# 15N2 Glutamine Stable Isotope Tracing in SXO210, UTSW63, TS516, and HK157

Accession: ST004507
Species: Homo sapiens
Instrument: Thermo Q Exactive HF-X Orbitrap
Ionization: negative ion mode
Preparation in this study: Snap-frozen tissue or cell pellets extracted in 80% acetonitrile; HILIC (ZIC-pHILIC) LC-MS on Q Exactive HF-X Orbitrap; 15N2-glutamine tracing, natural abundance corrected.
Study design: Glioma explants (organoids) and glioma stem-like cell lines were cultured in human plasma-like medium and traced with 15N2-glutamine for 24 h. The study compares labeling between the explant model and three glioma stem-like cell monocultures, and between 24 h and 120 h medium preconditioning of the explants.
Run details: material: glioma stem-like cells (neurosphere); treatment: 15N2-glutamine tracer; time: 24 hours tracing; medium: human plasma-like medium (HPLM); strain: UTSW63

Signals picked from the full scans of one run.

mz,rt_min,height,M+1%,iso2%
187.009,6.59,1.3e5,-,-
105.019,6.59,1.0e5,-,-
128.037,6.59,9.9e4,-,-
176.056,6.59,9.6e4,-,-
202.987,6.59,7.8e4,-,-
151.014,6.59,4.6e4,-,-
214.010,6.61,8.9e4,-,-
186.997,6.61,8.1e4,-,-
102.019,6.63,4.9e5,-,-
156.998,6.63,6.6e4,-,-
259.010,6.63,4.2e4,-,-
140.986,6.65,2.2e5,-,-
213.013,6.65,1.2e5,-,-
237.083,6.67,5.8e4,-,-
138.019,6.67,5.7e4,-,-
209.010,6.67,4.3e4,-,-
344.051,6.67,3.8e4,-,-
497.172,6.69,2.6e5,22,-
357.050,6.69,1.6e5,-,-
423.079,6.69,1.1e5,-,-
397.042,6.69,9.0e4,-,-
381.011,6.69,7.6e4,-,-
311.024,6.69,6.8e4,-,-
381.069,6.69,5.0e4,-,-
461.106,6.69,4.6e4,-,-
322.069,6.71,7.7e5,9,-
275.047,6.71,3.9e5,9,-
338.043,6.71,2.5e5,-,-
295.050,6.71,2.3e5,9,40
341.076,6.71,1.9e5,-,-
513.145,6.71,1.8e5,-,-
257.057,6.71,9.1e4,-,-
439.053,6.71,9.1e4,-,-
238.091,6.71,7.5e4,-,-
212.078,6.71,6.3e4,-,-
79.957,6.71,6.1e4,-,-
523.035,6.71,4.3e4,-,-
617.130,6.71,4.3e4,-,-
475.190,6.71,4.0e4,-,-
107.996,6.71,3.8e4,-,-
335.068,6.73,3.7e5,11,8
401.097,6.73,1.1e5,-,-
143.021,6.73,1.1e5,-,-
417.071,6.73,7.8e4,-,-
396.984,6.73,5.9e4,-,-
395.080,6.73,4.9e4,-,-
238.088,6.73,4.8e4,-,-
505.082,6.73,4.7e4,-,-
254.948,6.73,4.4e4,-,-
119.059,6.73,4.4e4,-,-
136.999,6.75,6.8e5,-,-
237.157,6.75,1.3e5,-,-
521.056,6.75,5.4e4,-,-
299.002,6.75,4.8e4,-,-
119.037,6.75,4.6e4,-,-
236.992,6.77,2.4e5,14,17
387.026,6.77,6.0e4,-,-
105.019,6.77,5.7e4,-,-
226.002,6.77,5.5e4,-,-
359.014,6.77,4.6e4,-,-
202.026,6.79,2.4e5,-,-
211.965,6.79,5.3e4,-,-
212.080,6.79,4.8e4,-,-
498.901,6.79,4.2e4,-,-
285.026,6.79,4.1e4,-,-
365.031,6.81,1.0e5,-,-
442.935,6.81,7.9e4,-,-
447.034,6.81,6.9e4,-,-
400.998,6.81,4.0e4,-,-
524.938,6.81,3.9e4,-,-
146.046,6.83,8.2e5,4,-
159.077,6.83,3.7e5,-,-
299.006,6.83,1.3e5,-,-
238.994,6.83,1.2e5,-,-
278.986,6.83,8.5e4,-,-
202.987,6.83,6.8e4,-,-
403.000,6.83,5.5e4,-,-
463.009,6.83,5.5e4,-,-
183.027,6.83,5.0e4,-,-
241.080,6.83,4.4e4,-,-
141.026,6.83,4.3e4,-,-
220.996,6.83,4.1e4,-,-
127.001,6.85,7.9e5,-,-
223.020,6.85,2.8e5,-,-
181.015,6.85,1.4e5,-,-
220.119,6.85,1.3e5,-,-
173.957,6.85,1.1e5,-,-
305.023,6.85,1.0e5,-,-
320.997,6.85,8.5e4,-,-
345.015,6.85,8.2e4,-,-
203.029,6.85,4.9e4,-,-
201.113,6.85,3.9e4,-,-
276.943,6.85,3.9e4,-,-
109.004,6.87,8.7e5,-,-
416.972,6.87,4.1e4,-,-
194.940,6.87,3.9e4,-,-
141.048,6.88,2.3e5,-,-
127.001,6.90,7.9e5,-,-
72.993,6.90,6.5e5,-,-
137.035,6.90,1.4e5,-,-
